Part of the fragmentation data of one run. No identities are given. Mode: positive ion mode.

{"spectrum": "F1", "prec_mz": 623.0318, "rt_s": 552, "mz": [540.0042, 623.0316, 477.9847, 558.0135, 393.9624, 455.9825, 475.9895, 413.9718, 415.9652, 331.9422, 541.0057, 351.9510, 289.9302, 395.9627, 457.9761, 291.9253, 353.9447, 287.9348, 559.0187, 329.9469, 333.9379, 495.9987, 349.9568], "intensity": [100, 98, 37, 34, 21, 20, 18, 13, 13, 12, 10, 8, 6, 5, 5, 5, 5, 4, 4, 4, 4, 3, 3]}

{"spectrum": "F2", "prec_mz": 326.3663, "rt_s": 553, "mz": [326.3667, 324.3141, 282.3027, 90.9406, 85.0659, 310.3044, 184.8691], "intensity": [100, 12, 10, 8, 8, 6, 5]}

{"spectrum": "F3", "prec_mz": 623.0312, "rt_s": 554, "mz": [623.0321, 540.0035, 477.9846, 558.0153, 475.9888, 393.9628, 455.9841, 413.9698, 415.9662, 331.9420, 541.0060, 351.9496, 457.9768, 333.9354, 289.9282, 353.9440, 395.9608], "intensity": [100, 80, 35, 27, 19, 19, 14, 11, 10, 9, 8, 7, 5, 5, 5, 5, 4]}

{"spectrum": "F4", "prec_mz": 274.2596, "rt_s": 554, "mz": [274.2599, 256.2466, 254.2350, 230.1193, 106.0548, 148.0586, 272.3091, 272.2353, 231.1075, 88.0448, 118.0600, 272.1497], "intensity": [100, 18, 12, 11, 10, 7, 6, 5, 5, 5, 5, 4]}

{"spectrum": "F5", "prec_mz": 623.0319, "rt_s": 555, "mz": [623.0316, 540.0037, 477.9857, 558.0150, 393.9624, 475.9896, 455.9827, 413.9695, 541.0067, 415.9688, 331.9434, 351.9496, 289.9280, 457.9772, 353.9499, 559.0154, 269.9227], "intensity": [100, 90, 33, 30, 20, 18, 17, 14, 11, 10, 9, 7, 6, 6, 5, 4, 4]}

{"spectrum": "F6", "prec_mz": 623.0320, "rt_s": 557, "mz": [623.0319, 540.0038, 477.9853, 558.0134, 393.9630, 475.9884, 455.9817, 415.9644, 541.0071, 413.9701, 331.9429, 289.9302, 351.9496, 457.9796, 373.9546, 478.9754, 290.9132], "intensity": [100, 86, 35, 26, 21, 17, 16, 11, 10, 9, 9, 7, 6, 6, 5, 5, 4]}

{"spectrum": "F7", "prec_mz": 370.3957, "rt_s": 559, "mz": [370.3948, 352.3816, 368.4126, 353.3876, 80.9114, 184.8678], "intensity": [100, 17, 12, 7, 6, 3]}

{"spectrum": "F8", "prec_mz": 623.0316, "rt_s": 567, "mz": [623.0312, 540.0032, 477.9842, 558.0137, 475.9893, 393.9621, 455.9829, 415.9664, 413.9691, 331.9427, 541.0055, 351.9498, 457.9783, 289.9297, 269.9223, 353.9450, 290.9133, 395.9594, 329.9462, 333.9399, 373.9540, 125.9617, 291.9248, 349.9548, 478.9806], "intensity": [100, 94, 34, 28, 23, 22, 20, 13, 13, 11, 10, 9, 7, 6, 5, 4, 4, 4, 4, 4, 4, 4, 3, 3, 3]}

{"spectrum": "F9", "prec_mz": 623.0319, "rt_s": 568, "mz": [623.0325, 540.0037, 477.9854, 558.0152, 393.9619, 455.9830, 475.9902, 413.9695, 415.9656, 331.9423, 541.0064, 351.9508, 289.9294, 457.9796, 373.9558, 395.9600, 333.9403, 287.9351, 269.9220, 274.9172, 291.9274, 559.0193, 125.9625, 311.9350, 391.9674, 352.9340, 478.9841, 290.9131], "intensity": [100, 93, 40, 33, 24, 20, 19, 15, 15, 11, 10, 9, 7, 6, 5, 5, 5, 4, 4, 4, 4, 4, 4, 4, 4, 4, 4, 4]}

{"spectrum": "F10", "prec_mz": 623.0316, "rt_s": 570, "mz": [623.0324, 540.0038, 477.9846, 558.0160, 475.9896, 393.9630, 455.9829, 413.9698, 415.9657, 331.9427, 541.0060, 351.9496, 289.9297, 457.9773, 353.9457, 291.9266, 478.9838, 373.9547, 333.9398, 329.9471, 395.9566, 269.9213, 311.9344, 290.9145], "intensity": [100, 98, 37, 32, 22, 21, 20, 13, 13, 12, 11, 10, 7, 7, 5, 4, 4, 4, 4, 4, 4, 4, 4, 4]}

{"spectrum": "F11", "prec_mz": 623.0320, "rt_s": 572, "mz": [623.0319, 540.0037, 477.9856, 558.0156, 475.9887, 393.9625, 455.9822, 415.9660, 413.9704, 331.9430, 541.0085, 351.9501, 289.9296, 457.9783, 353.9462, 287.9333], "intensity": [100, 87, 34, 29, 20, 19, 18, 13, 12, 11, 9, 7, 6, 5, 4, 4]}

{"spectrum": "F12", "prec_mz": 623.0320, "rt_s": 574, "mz": [623.0320, 540.0036, 477.9855, 558.0140, 475.9894, 393.9626, 455.9827, 413.9710, 415.9659, 541.0072, 331.9431, 351.9505, 289.9297, 457.9778], "intensity": [100, 87, 30, 25, 19, 17, 16, 13, 11, 9, 9, 7, 6, 5]}

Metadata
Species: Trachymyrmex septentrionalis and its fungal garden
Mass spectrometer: impact HD
Sample: material: fungus garden; extract: dichloromethane:methanol 2:1; latitude and longitude as deposited: 34.92 N, 79.35 W
Study: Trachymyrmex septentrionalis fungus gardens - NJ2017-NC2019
